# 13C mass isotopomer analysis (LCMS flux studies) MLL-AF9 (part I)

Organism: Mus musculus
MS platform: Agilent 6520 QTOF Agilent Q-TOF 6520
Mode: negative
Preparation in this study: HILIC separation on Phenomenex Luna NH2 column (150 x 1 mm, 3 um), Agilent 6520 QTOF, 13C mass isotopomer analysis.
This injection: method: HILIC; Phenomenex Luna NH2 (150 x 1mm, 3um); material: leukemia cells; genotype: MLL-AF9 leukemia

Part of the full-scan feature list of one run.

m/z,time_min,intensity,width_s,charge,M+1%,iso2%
393.281,30.76,1.5e3,10,-,-,-
1161.304,30.76,1.3e3,92,-,-,-
863.580,30.78,2.4e3,12,-,-,-
751.541,30.78,1.8e3,28,-,-,-
681.554,30.78,1.8e3,10,-,-,-
249.974,30.80,1.4e3,67,-,-,-
850.618,30.85,2.2e3,13,-,-,-
466.143,30.88,2.3e3,10,1,39,-
824.577,30.88,2.1e3,134,-,-,-
441.269,30.88,1.9e3,10,-,-,-
259.918,30.88,1.2e3,21,-,-,-
802.560,30.91,4.2e3,74,-,-,-
677.519,30.91,1.4e3,41,-,-,-
329.088,30.91,1.3e3,6,-,-,-
519.268,30.93,1.4e3,9,-,-,-
347.089,30.95,1.3e3,60,-,-,-
687.597,30.96,1.7e3,17,-,-,-
561.319,30.98,2.0e3,103,-,-,-
573.460,30.98,1.3e3,19,-,-,-
864.629,31.01,1.8e3,12,-,-,-
331.101,31.01,1.3e3,34,-,-,-
631.505,31.03,2.4e3,47,-,-,-
702.515,31.03,2.3e3,180,-,-,-
572.480,31.05,2.4e3,210,-,-,-
850.627,31.05,2.0e3,10,-,-,-
444.239,31.05,1.3e3,38,-,-,-
119.034,31.10,2.6e3,158,-,-,-
466.145,31.10,2.0e3,10,1,48,-
573.465,31.10,1.3e3,24,-,-,-
441.273,31.11,1.9e3,12,-,-,-
876.622,31.13,1.5e3,58,-,-,-
249.974,31.13,1.4e3,14,-,-,-
741.532,31.13,1.3e3,62,-,-,-
770.563,31.15,3.2e3,135,-,-,-
388.131,31.15,1.4e3,41,-,-,-
677.526,31.15,1.4e3,17,-,-,-
129.090,31.15,1.3e3,14,-,-,-
359.115,31.16,1.8e3,69,-,-,-
345.090,31.18,2.5e3,15,1,27,-
525.319,31.20,4.3e3,56,1,51,58
681.563,31.20,2.3e3,12,-,-,-
271.099,31.20,2.2e3,87,-,-,-
542.470,31.20,1.7e3,58,-,-,-
877.593,31.21,1.6e3,48,-,-,-
864.641,31.25,1.6e3,23,-,-,-
868.602,31.25,1.4e3,121,-,-,-
863.620,31.25,1.3e3,16,-,-,-
465.152,31.26,4.7e3,6,-,-,-
774.155,31.26,1.3e3,87,-,-,-
463.325,31.28,1.6e3,70,-,-,-
907.597,31.30,1.3e3,58,-,-,-
518.278,31.31,3.3e3,63,-,-,-
439.281,31.31,2.1e3,45,-,-,-
632.513,31.33,1.2e3,51,-,-,-
745.557,31.36,6.0e3,167,-,-,-
752.540,31.36,2.3e3,169,-,-,-
279.233,31.38,1.2e3,20,-,-,-
441.274,31.40,2.1e3,13,-,-,-
445.231,31.40,1.8e3,56,1,28,-
662.530,31.40,1.6e3,61,-,-,-
629.544,31.41,1.3e3,61,-,-,-
586.515,31.43,2.3e3,123,-,-,-
539.323,31.45,1.7e3,59,-,-,-
345.090,31.46,2.6e3,23,-,-,-
670.613,31.46,2.4e3,62,-,-,-
823.571,31.50,5.7e3,175,-,-,-
465.145,31.51,4.8e3,30,-,-,-
542.468,31.51,2.2e3,42,1,31,-
274.051,31.53,1.9e3,113,-,-,-
702.520,31.53,1.9e3,16,-,-,-
519.271,31.53,1.8e3,87,-,-,-
771.565,31.56,1.5e3,46,-,-,-
779.573,31.56,1.4e3,25,-,-,-
467.133,31.56,1.3e3,7,-,-,-
746.559,31.58,2.2e3,156,-,-,-
687.594,31.61,2.3e3,9,-,-,-
751.545,31.63,2.6e3,162,-,-,-
728.532,31.66,2.5e3,102,-,-,-
279.231,31.66,1.3e3,36,-,-,-
701.514,31.68,4.9e3,290,-,-,-
345.088,31.68,2.6e3,14,-,-,-
330.917,31.70,1.8e3,48,-,-,-
388.130,31.70,1.2e3,29,-,-,-
729.536,31.73,1.3e3,58,-,-,-
702.525,31.75,2.1e3,17,-,-,-
771.573,31.78,1.6e3,110,-,-,-
775.560,31.80,3.3e3,114,-,-,-
677.533,31.80,1.8e3,37,-,-,-
726.537,31.81,4.9e3,118,-,-,-
703.519,31.81,2.1e3,170,-,-,-
588.504,31.81,1.3e3,11,-,-,-
657.567,31.83,4.3e3,187,-,-,-
808.596,31.83,1.7e3,60,-,-,-
632.510,31.83,1.6e3,31,-,-,-
655.554,31.83,1.5e3,26,-,-,-
871.682,31.83,1.4e3,151,-,-,-
359.115,31.83,1.4e3,31,-,-,-
805.985,31.85,2.3e3,13,-,-,-
687.603,31.88,2.4e3,53,-,-,-
1027.362,31.88,2.4e3,62,-,-,-
